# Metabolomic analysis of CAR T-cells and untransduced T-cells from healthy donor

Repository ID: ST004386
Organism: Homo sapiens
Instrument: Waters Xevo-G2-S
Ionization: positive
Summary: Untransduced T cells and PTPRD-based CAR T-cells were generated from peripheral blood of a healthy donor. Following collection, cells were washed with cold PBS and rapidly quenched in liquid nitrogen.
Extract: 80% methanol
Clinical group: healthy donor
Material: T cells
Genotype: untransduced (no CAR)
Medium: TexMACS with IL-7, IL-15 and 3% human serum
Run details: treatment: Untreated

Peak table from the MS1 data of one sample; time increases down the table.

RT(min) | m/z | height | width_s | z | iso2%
8.77 | 877.572 | 1.5e5 | 4 | 1 | 15
8.77 | 198.165 | 1.2e5 | 5 | - | -
8.77 | 428.296 | 8.5e4 | 4 | 2 | -
8.77 | 729.449 | 7.9e4 | 5 | 1 | 11
8.77 | 439.287 | 7.8e4 | 4 | 2 | -
8.77 | 458.268 | 5.1e4 | 4 | 2 | -
8.77 | 376.219 | 4.2e4 | 5 | 2 | -
8.77 | 447.272 | 4.0e4 | 4 | - | -
8.77 | 872.617 | 3.9e4 | 4 | 1 | -
8.77 | 436.810 | 3.2e4 | 4 | - | -
8.77 | 724.492 | 3.0e4 | 4 | - | -
8.77 | 445.325 | 2.9e4 | 4 | - | -
8.79 | 287.127 | 9.1e4 | 5 | - | -
8.79 | 477.306 | 7.9e4 | 5 | - | -
8.79 | 472.351 | 3.0e4 | 4 | - | -
8.80 | 127.989 | 4.5e4 | 180 | - | -
8.80 | 456.164 | 4.2e4 | 5 | 1 | -
8.82 | 492.295 | 1.7e5 | 4 | 2 | -
8.82 | 611.376 | 1.5e5 | 9 | 2 | -
8.82 | 489.816 | 7.3e4 | 4 | 2 | -
8.82 | 961.600 | 5.6e4 | 4 | 1 | -
8.82 | 608.895 | 4.3e4 | 8 | 2 | -
8.84 | 417.244 | 1.6e5 | 5 | 1 | -
8.84 | 528.853 | 1.1e5 | 4 | 2 | -
8.84 | 539.318 | 4.0e4 | 4 | 2 | -
8.84 | 520.341 | 3.6e4 | 4 | 2 | -
8.84 | 1039.674 | 3.0e4 | 4 | 1 | -
8.86 | 597.394 | 5.0e4 | 7 | 1 | -
8.86 | 299.171 | 4.9e4 | 4 | - | -
8.86 | 715.468 | 3.9e4 | 4 | - | -
8.86 | 369.229 | 3.0e4 | 5 | - | -
8.86 | 457.271 | 2.8e4 | 5 | 2 | -
8.89 | 521.334 | 1.2e5 | 6 | - | -
8.89 | 245.055 | 4.8e4 | 5 | - | -
8.89 | 504.309 | 4.5e4 | 7 | - | -
8.89 | 542.265 | 2.7e4 | 4 | - | -
8.91 | 537.331 | 3.6e4 | 5 | - | -
8.92 | 699.436 | 4.1e4 | 5 | - | -
8.94 | 469.817 | 1.5e5 | 5 | 2 | -
8.94 | 921.602 | 9.8e4 | 5 | 1 | -
8.94 | 450.311 | 7.2e4 | 4 | 2 | -
8.94 | 461.303 | 6.4e4 | 5 | 2 | -
8.94 | 480.282 | 4.5e4 | 4 | 2 | -
8.94 | 531.280 | 4.1e4 | 4 | - | -
8.94 | 199.147 | 3.2e4 | 11 | 1 | -
8.94 | 469.285 | 3.0e4 | 4 | - | -
8.96 | 633.392 | 1.5e5 | 9 | 2 | -
8.96 | 606.344 | 1.4e5 | 6 | 1 | 14
8.96 | 303.675 | 5.6e4 | 7 | 2 | -
8.96 | 630.910 | 4.5e4 | 9 | 2 | -
8.96 | 528.360 | 2.7e4 | 6 | - | -
8.98 | 584.357 | 7.6e4 | 5 | 1 | -
8.98 | 329.220 | 7.2e4 | 10 | 1 | -
8.98 | 773.480 | 5.0e4 | 5 | 1 | -
8.99 | 550.868 | 1.1e5 | 5 | 2 | -
8.99 | 514.309 | 1.0e5 | 5 | 2 | -
8.99 | 511.831 | 4.2e4 | 5 | - | -
8.99 | 398.234 | 4.2e4 | 5 | 2 | -
8.99 | 561.333 | 3.6e4 | 5 | 2 | -
8.99 | 542.354 | 3.2e4 | 5 | - | -
8.99 | 1005.629 | 2.8e4 | 5 | - | -
9.02 | 385.143 | 3.7e4 | 5 | - | -
9.02 | 567.381 | 3.0e4 | 14 | - | -
9.04 | 403.263 | 1.2e5 | 5 | - | -
9.04 | 479.287 | 2.9e4 | 6 | - | -
9.06 | 521.336 | 7.1e4 | 5 | 1 | 21
9.06 | 585.302 | 3.2e4 | 4 | - | -
9.06 | 516.382 | 2.9e4 | 4 | - | -
9.09 | 655.407 | 1.4e5 | 8 | 2 | -
9.09 | 652.925 | 4.8e4 | 7 | 2 | -
9.09 | 641.423 | 4.5e4 | 7 | 1 | -
9.11 | 331.237 | 1.4e5 | 11 | 1 | -
9.11 | 461.274 | 1.3e5 | 5 | 1 | -
9.12 | 491.832 | 1.3e5 | 4 | 2 | -
9.12 | 965.632 | 6.9e4 | 4 | 1 | -
9.12 | 472.326 | 6.5e4 | 4 | 2 | -
9.12 | 483.318 | 4.5e4 | 4 | 2 | -
9.12 | 502.298 | 3.7e4 | 4 | - | -
9.14 | 575.361 | 2.2e5 | 5 | 2 | -
9.14 | 572.883 | 9.3e4 | 5 | 2 | -
9.14 | 553.375 | 4.4e4 | 3 | 2 | -
9.14 | 583.350 | 3.5e4 | 7 | - | -
9.16 | 570.322 | 2.3e5 | 4 | 1 | -
9.16 | 565.366 | 1.1e5 | 5 | - | -
9.16 | 650.374 | 6.6e4 | 6 | 1 | 18
9.16 | 536.324 | 5.5e4 | 4 | 2 | -
9.16 | 628.391 | 3.8e4 | 6 | 1 | -
9.16 | 548.339 | 3.4e4 | 5 | - | -
9.16 | 325.689 | 3.4e4 | 5 | 2 | -
9.18 | 222.165 | 8.3e4 | 11 | 1 | -
9.19 | 254.193 | 4.8e4 | 11 | 1 | -
9.19 | 420.249 | 4.2e4 | 5 | 2 | -
9.19 | 817.507 | 3.6e4 | 4 | 1 | -
9.19 | 219.165 | 2.7e4 | 3 | - | -
9.21 | 1087.119 | 8.9e4 | 5 | 1 | -
9.21 | 1086.867 | 7.0e4 | 5 | 2 | -
9.21 | 575.308 | 5.0e4 | 4 | 1 | -
9.21 | 1087.621 | 4.4e4 | 6 | - | -
9.21 | 386.255 | 4.0e4 | 4 | - | -
9.21 | 1086.615 | 3.1e4 | 5 | - | -
